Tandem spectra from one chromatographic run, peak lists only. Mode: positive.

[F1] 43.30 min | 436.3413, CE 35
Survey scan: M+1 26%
```
149.0061   0.03
390.9755   1.00
391.9532   0.05
```

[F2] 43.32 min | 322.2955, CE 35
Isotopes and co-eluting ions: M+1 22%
```
115.9761   0.04
142.1715   0.05
145.1124   0.06
149.1331   0.11
156.1234   0.10
172.9014   0.03
189.0555   0.05
190.8874   0.27
193.0867   0.08
207.2218   0.04
208.9861   0.08
227.0415   0.03
233.0152   0.05
233.9437   0.05
236.8395   0.04
249.1287   0.30
253.1618   0.03
259.1182   0.09
268.9787   0.09
275.1855   0.33
276.1398   0.24
277.1267   1.00
278.2422   0.06
279.9854   0.38
280.9186   0.43
282.1710   0.38
285.2329   0.05
287.2678   0.08
294.0090   0.06
296.9808   0.08
297.9294   0.03
303.2156   0.53
304.3068   0.12
305.2119   0.38
307.7350   0.04
312.3767   0.14
```

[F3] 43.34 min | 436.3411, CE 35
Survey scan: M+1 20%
```
149.1048   0.03
260.3287   0.03
390.9544   1.00
392.0904   0.03
```

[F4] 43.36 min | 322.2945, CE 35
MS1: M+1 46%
```
116.0257   0.08
149.0685   0.10
156.0745   0.13
191.2322   0.06
193.0591   0.03
195.2304   0.06
209.0252   0.14
217.2306   0.03
223.2793   0.05
231.2427   0.03
249.1904   0.24
259.3023   0.04
260.9980   0.06
262.7707   0.09
265.0952   0.04
265.9872   0.05
269.3121   0.16
275.0431   0.43
276.0759   0.20
277.0807   1.00
277.9229   0.10
279.2532   0.10
280.1721   0.16
281.0660   0.32
282.1030   0.31
285.1870   0.09
287.2241   0.12
293.0531   0.04
295.0467   0.04
298.7866   0.05
300.0002   0.08
300.8596   0.05
303.2680   0.38
304.1992   0.08
305.1822   0.40
313.2116   0.04
```

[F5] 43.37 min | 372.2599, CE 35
```
327.1618   1.00
328.1859   0.12
```

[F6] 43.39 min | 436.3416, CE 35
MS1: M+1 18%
```
149.0071   0.03
390.9661   1.00
391.9857   0.05
```

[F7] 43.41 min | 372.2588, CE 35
```
133.1376   0.04
327.1903   1.00
328.1878   0.16
```

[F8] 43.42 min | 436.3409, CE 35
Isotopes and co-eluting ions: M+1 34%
```
149.1311   0.03
390.9508   1.00
391.9472   0.06
```

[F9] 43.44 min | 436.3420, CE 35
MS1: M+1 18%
```
149.0764   0.03
279.0951   0.02
390.9649   1.00
392.0629   0.03
```

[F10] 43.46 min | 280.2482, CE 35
```
148.9543   0.26
150.0385   0.02
167.0859   0.07
193.0972   0.03
201.0290   0.21
202.0902   0.02
204.8369   1.00
205.8994   0.11
207.2088   0.03
219.2462   0.02
220.9523   0.08
233.1365   0.17
234.0444   0.10
235.1350   0.22
235.9579   0.04
237.1030   0.04
237.9717   0.06
239.0292   0.03
239.9823   0.03
243.2245   0.02
249.1615   0.32
253.0746   0.02
260.9720   0.03
261.9716   0.04
263.0887   0.16
265.1543   0.10
```

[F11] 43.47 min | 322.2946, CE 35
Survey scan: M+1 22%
```
149.0147   0.14
156.1872   0.08
160.8144   0.07
163.0913   0.04
185.1682   0.04
195.9742   0.05
207.1432   0.06
208.9254   0.09
220.8658   0.06
231.2888   0.06
237.0892   0.06
239.0064   0.06
246.8191   0.05
249.0476   0.22
259.2713   0.07
263.2989   0.08
265.0797   0.08
266.1424   0.05
268.1629   0.05
275.0970   0.22
276.0149   0.17
277.0582   1.00
278.0721   0.12
279.8480   0.68
280.9339   0.63
281.7743   0.29
284.9337   0.04
286.7536   0.14
297.8987   0.07
298.8882   0.05
300.8457   0.06
302.3325   0.12
303.1317   0.42
304.1069   0.18
304.9862   0.29
308.1690   0.07
```

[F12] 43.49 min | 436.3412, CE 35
```
149.0051   0.03
390.9748   1.00
392.0190   0.05
```

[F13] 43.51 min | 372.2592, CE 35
```
133.1684   0.03
327.1963   1.00
328.2338   0.14
```

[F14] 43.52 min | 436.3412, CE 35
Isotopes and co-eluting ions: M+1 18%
```
148.9889   0.03
279.0914   0.03
390.9497   1.00
392.0026   0.03
```

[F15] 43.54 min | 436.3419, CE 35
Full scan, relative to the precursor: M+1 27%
```
149.0541   0.03
390.9515   1.00
392.0381   0.04
```

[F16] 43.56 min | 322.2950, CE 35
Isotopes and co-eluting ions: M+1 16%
```
100.0815   0.06
135.1003   0.06
149.0804   0.33
193.2304   0.07
209.2105   0.16
215.2641   0.10
217.2004   0.12
224.7819   0.04
233.1922   0.07
239.1885   0.09
241.0810   0.11
249.1155   0.20
250.1738   0.06
251.9274   0.13
263.1669   0.14
265.3134   0.07
266.2018   0.11
267.1156   0.05
269.2003   0.08
274.9005   0.29
278.2017   0.08
279.2779   0.27
279.9750   0.70
281.0888   0.45
282.0613   0.36
287.2092   0.23
292.8111   0.08
294.1750   0.05
295.0040   0.07
300.8615   0.05
302.2128   0.04
303.0606   0.45
304.0605   0.26
305.0412   1.00
305.9665   0.06
312.1955   0.09
```

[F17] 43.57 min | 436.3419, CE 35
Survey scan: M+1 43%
```
149.1337   0.03
390.9915   1.00
391.9843   0.05
```

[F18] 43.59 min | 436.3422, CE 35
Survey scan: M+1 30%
```
149.0909   0.03
260.7671   0.02
390.9743   1.00
391.9939   0.06
```

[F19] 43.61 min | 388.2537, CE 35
```
371.2122   1.00
372.2750   0.13
```

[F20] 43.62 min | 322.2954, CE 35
```
149.1016   0.42
170.9120   0.06
181.1062   0.06
190.9947   0.30
193.1674   0.05
201.2254   0.07
209.1216   0.19
227.0665   0.05
237.0826   0.09
240.9986   0.10
242.0972   0.06
249.2091   0.32
250.0171   0.08
258.9524   0.18
261.0422   0.12
262.1028   0.05
263.2120   0.17
265.2446   0.08
266.2796   0.30
267.3022   0.07
273.2210   0.04
275.1273   0.21
276.2818   0.46
277.1837   1.00
278.2173   0.15
279.2659   0.06
280.1105   0.57
281.0837   0.58
282.0508   0.49
287.1460   0.19
292.7718   0.13
296.9206   0.05
298.0470   0.05
302.9276   0.51
304.1323   0.56
305.0899   0.75
```

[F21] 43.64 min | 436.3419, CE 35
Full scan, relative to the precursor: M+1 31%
```
149.0793   0.04
390.9570   1.00
392.0629   0.05
```

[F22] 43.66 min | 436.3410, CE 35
```
149.1191   0.03
390.9484   1.00
391.9577   0.04
```

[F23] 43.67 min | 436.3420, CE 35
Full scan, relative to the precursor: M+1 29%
```
149.0600   0.03
390.9676   1.00
392.0356   0.04
```

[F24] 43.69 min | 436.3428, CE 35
```
149.1150   0.03
278.9302   0.02
390.9862   1.00
391.9842   0.04
```

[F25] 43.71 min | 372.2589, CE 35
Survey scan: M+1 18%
```
327.1715   1.00
328.1909   0.12
```

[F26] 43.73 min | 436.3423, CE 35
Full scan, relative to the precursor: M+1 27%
```
149.1445   0.03
279.0328   0.02
390.4402   0.18
391.0452   1.00
392.0929   0.04
```

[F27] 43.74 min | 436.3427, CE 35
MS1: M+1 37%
```
149.1171   0.03
390.9174   1.00
392.0618   0.04
```

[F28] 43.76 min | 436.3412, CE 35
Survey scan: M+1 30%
```
149.1442   0.03
278.9451   0.03
390.9603   1.00
392.0351   0.04
```

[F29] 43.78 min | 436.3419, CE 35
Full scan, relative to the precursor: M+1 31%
```
149.0684   0.03
390.9623   1.00
392.1198   0.04
```

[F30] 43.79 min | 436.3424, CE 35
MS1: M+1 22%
```
149.1329   0.03
390.9559   1.00
391.9849   0.02
```

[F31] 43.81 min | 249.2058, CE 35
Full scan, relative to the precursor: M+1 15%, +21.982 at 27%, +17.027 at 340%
```
101.0476   0.06
115.0372   0.30
116.1488   0.02
117.1361   0.11
173.0269   1.00
174.1119   0.07
175.0665   0.07
231.0094   0.04
```

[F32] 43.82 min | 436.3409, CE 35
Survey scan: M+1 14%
```
149.1425   0.03
279.0599   0.02
390.9281   1.00
391.9570   0.05
```

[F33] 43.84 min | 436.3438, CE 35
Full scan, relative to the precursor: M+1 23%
```
149.0800   0.03
390.9497   1.00
392.0738   0.04
```

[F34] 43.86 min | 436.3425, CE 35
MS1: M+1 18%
```
390.9510   1.00
392.1032   0.04
```

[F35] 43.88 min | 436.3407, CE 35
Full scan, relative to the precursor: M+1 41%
```
149.1278   0.03
278.9175   0.02
390.9634   1.00
392.1334   0.04
```

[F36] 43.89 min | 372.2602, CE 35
```
327.1752   1.00
328.2623   0.14
```

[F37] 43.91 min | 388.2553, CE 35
```
371.1616   1.00
372.1665   0.11
```

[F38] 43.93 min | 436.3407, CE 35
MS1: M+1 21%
```
148.9979   0.03
390.9260   1.00
391.9381   0.04
```

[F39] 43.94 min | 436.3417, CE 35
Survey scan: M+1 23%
```
149.1268   0.03
390.9836   1.00
391.9855   0.05
```

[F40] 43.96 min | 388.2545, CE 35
```
371.2254   1.00
372.2513   0.15
```

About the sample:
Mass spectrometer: LTQ-FT (Thermo Fisher Scientific)
Run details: blank or medium control
Title: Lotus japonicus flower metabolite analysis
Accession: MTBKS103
